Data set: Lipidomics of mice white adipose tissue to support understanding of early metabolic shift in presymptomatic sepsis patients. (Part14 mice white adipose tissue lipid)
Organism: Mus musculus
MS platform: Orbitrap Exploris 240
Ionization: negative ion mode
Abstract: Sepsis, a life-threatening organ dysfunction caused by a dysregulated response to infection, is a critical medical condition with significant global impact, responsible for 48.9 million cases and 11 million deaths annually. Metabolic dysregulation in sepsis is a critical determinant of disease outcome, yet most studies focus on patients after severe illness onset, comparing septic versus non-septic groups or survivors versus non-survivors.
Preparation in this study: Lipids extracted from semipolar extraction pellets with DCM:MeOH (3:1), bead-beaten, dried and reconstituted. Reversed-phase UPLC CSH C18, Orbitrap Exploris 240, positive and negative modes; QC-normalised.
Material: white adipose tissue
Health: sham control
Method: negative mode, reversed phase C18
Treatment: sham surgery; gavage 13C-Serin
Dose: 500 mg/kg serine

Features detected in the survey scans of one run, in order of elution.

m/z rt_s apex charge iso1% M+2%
914.552 607 2.5e5 1 93 -
1036.117 608 1.5e6 1 101 98
1007.166 608 1.3e6 - - -
1072.093 608 1.3e6 1 80 103
1138.063 608 5.7e5 1 90 51
1092.058 608 5.0e5 1 89 59
1110.122 608 4.3e5 1 93 98
847.581 608 2.8e5 1 62 -
1035.566 608 2.5e5 - - -
820.156 608 2.5e5 1 52 -
1089.505 608 2.2e5 - - -
1102.087 608 1.3e6 1 68 48
1100.088 608 9.9e5 1 95 -
1079.188 608 8.0e5 1 93 87
1012.205 608 7.3e5 1 90 67
1011.209 608 7.0e5 - - -
921.150 608 4.4e5 - - -
1127.168 608 4.0e5 1 79 88
1136.064 608 4.0e5 1 88 -
1031.188 608 3.5e5 1 55 -
888.550 608 2.8e5 1 61 61
1008.166 609 1.3e6 1 74 46
1003.170 609 7.4e5 1 72 56
1050.148 609 2.1e5 - - -
1001.173 610 6.0e5 1 98 -
922.150 610 4.2e5 1 89 -
967.568 610 3.2e5 - - -
1105.082 611 2.8e5 - - -
716.523 612 1.3e6 1 47 15
221.025 612 4.7e5 - - -
857.610 612 3.2e5 1 35 -
299.002 612 2.8e5 - - -
760.354 614 5.4e5 1 59 72
953.121 615 1.5e6 1 91 88
935.111 615 7.2e5 - - -
856.606 615 6.6e5 - - -
679.496 615 5.1e5 1 46 -
1063.136 615 4.7e5 1 75 54
751.458 615 3.3e5 1 52 -
750.325 616 1.1e6 1 44 99
1139.154 616 7.5e5 1 80 86
1088.158 616 5.1e5 1 93 106
1061.138 616 4.3e5 1 90 -
1187.135 616 2.7e5 1 103 101
1208.059 616 6.0e5 1 68 48
1206.060 616 4.4e5 1 97 -
754.320 616 3.9e5 1 39 18
1198.029 617 5.1e5 1 79 76
1196.030 617 3.6e5 1 93 -
261.892 617 2.5e5 - - -
936.111 619 1.1e6 1 91 80
926.081 620 9.6e5 1 73 109
917.186 620 9.3e5 1 84 70
918.052 620 2.6e5 1 75 -
1006.123 620 9.5e5 1 84 78
996.087 620 8.1e5 1 76 83
988.044 620 4.9e5 1 58 53
922.080 620 4.0e5 1 74 95
903.152 620 3.8e5 1 69 69
986.047 620 3.2e5 1 82 -
977.165 621 3.7e5 1 86 75
932.107 621 2.8e5 1 93 80
1120.136 622 7.7e5 - - -
943.184 622 3.3e5 1 84 -
971.200 622 2.6e5 1 92 -
1165.123 623 4.9e5 - - -
995.077 623 3.0e5 - - -
1073.147 623 2.6e5 - - -
1103.119 623 2.4e5 - - -
1128.174 624 8.0e5 1 50 -
462.116 624 5.4e5 - - -
945.182 624 4.3e5 - - -
1085.128 624 2.4e6 - - -
910.206 624 1.8e6 1 51 -
889.196 624 7.0e5 - - -
729.106 625 1.0e6 1 45 19
507.121 625 6.1e5 - - -
1101.213 625 4.9e5 - - -
463.113 625 4.3e5 - - -
508.122 625 3.9e5 1 51 -
769.548 625 3.8e5 - - -
1122.176 625 2.4e5 - - -
1071.146 625 5.3e5 - - -
1069.144 625 3.8e5 - - -
1168.119 625 3.4e5 - - -
502.859 625 2.3e5 - - -
461.116 626 1.5e6 - - -
789.144 626 7.2e5 1 74 70
1047.240 626 5.5e5 - - -
1045.240 627 2.2e6 - - -
727.107 627 1.8e6 1 68 -
834.526 627 7.4e5 - - -
729.177 627 4.9e5 1 72 -
1056.246 627 3.9e5 - - -
1139.234 627 3.5e5 - - -
749.135 627 3.2e5 - - -
227.492 627 2.7e5 - - -
1145.200 627 2.5e5 - - -
861.185 627 2.3e5 - - -
890.198 627 6.3e5 1 78 36
912.204 627 5.1e5 - - -
804.196 627 4.6e5 - - -
1014.198 627 4.2e5 - - -
1138.245 627 3.4e5 - - -
1146.200 627 2.9e5 - - -
672.100 627 2.9e5 - - -
902.514 627 2.8e5 - - -
1033.246 628 1.4e6 1 30 -
1026.108 628 1.1e6 1 87 -
1142.085 628 9.6e5 1 85 -
1059.232 628 3.9e5 1 103 -
1129.112 628 3.7e5 - - -
256.817 628 3.4e5 - - -
256.318 628 3.2e5 - - -
951.233 628 3.0e5 1 86 -
256.310 628 2.7e5 - - -
1093.239 629 1.7e6 1 101 -
1079.170 629 6.6e5 1 87 91
896.496 629 6.4e5 - - -
1140.087 629 5.9e5 1 84 -
1145.085 629 5.6e5 - - -
1130.115 629 4.7e5 1 88 94
242.056 629 4.2e5 - - -
1121.136 629 4.2e5 - - -
593.122 629 4.1e5 - - -
288.936 629 4.0e5 - - -
805.195 629 3.9e5 - - -
317.072 629 3.3e5 - - -
1046.174 629 3.3e5 - - -
671.099 629 3.2e5 - - -
1108.175 629 3.1e5 1 109 95
1140.230 629 2.9e5 - - -
731.176 629 2.7e5 - - -
203.087 629 1.8e6 - - -
1046.239 629 1.2e6 - - -
299.044 629 6.3e5 - - -
203.074 629 6.3e5 - - -
1166.122 629 6.0e5 - - -
201.071 629 5.2e5 - - -
1057.243 629 2.8e5 - - -
227.494 629 2.7e5 - - -
298.047 630 1.1e6 - - -
835.529 630 3.8e5 - - -
256.567 630 3.5e5 - - -
1102.118 630 3.3e5 - - -
964.484 630 2.8e5 - - -
810.526 630 2.5e5 - - -
1054.248 631 1.5e6 1 57 -
1111.106 631 7.5e5 - - -
1043.174 631 4.4e5 1 93 66
1137.246 631 3.2e5 - - -
897.501 631 2.8e5 - - -
1048.235 631 2.7e5 - - -
1100.214 631 1.3e6 - - -
803.197 631 6.3e5 - - -
1144.083 631 6.0e5 - - -
952.144 631 5.7e5 - - -
1050.251 631 5.3e5 - - -
1164.122 631 4.2e5 - - -
372.901 631 3.4e5 - - -
1174.151 631 2.9e5 - - -
1061.230 631 2.8e5 - - -
951.143 632 5.7e5 - - -
1167.120 632 4.8e5 - - -
241.063 632 4.8e5 - - -
953.232 632 2.6e5 1 77 -
1072.146 633 3.9e5 1 55 -
1192.157 633 3.1e5 - - -
878.215 633 2.4e5 - - -
598.100 633 4.8e5 1 50 -
1070.145 633 4.5e5 - - -
801.125 634 3.3e5 - - -
1103.118 634 3.0e5 - - -
1184.125 634 2.5e5 - - -
570.846 634 2.2e5 - - -
595.101 635 2.3e6 1 56 39
1127.174 635 1.4e6 - - -
641.107 635 5.9e5 1 62 49
891.176 635 2.8e5 - - -
1099.214 636 2.2e6 - - -
792.554 636 5.2e5 1 44 -
1175.157 636 3.3e5 1 105 -
892.178 636 2.6e5 - - -
880.126 636 2.4e5 1 51 -
943.184 636 2.4e5 1 78 87
1113.146 636 2.8e5 - - -
879.127 638 3.5e5 - - -
1129.177 639 3.3e5 - - -
1011.200 640 9.4e5 1 95 84
877.138 640 7.2e5 1 71 -
804.105 640 5.6e5 - - -
893.156 640 2.4e6 1 82 76
966.195 640 2.2e6 1 85 -
965.195 640 2.1e6 - - -
876.145 640 9.4e5 - - -
875.145 640 9.3e5 - - -
803.105 640 6.5e5 - - -
1066.089 640 2.3e5 - - -
969.190 641 6.5e5 1 59 -
805.104 641 5.1e5 1 45 28
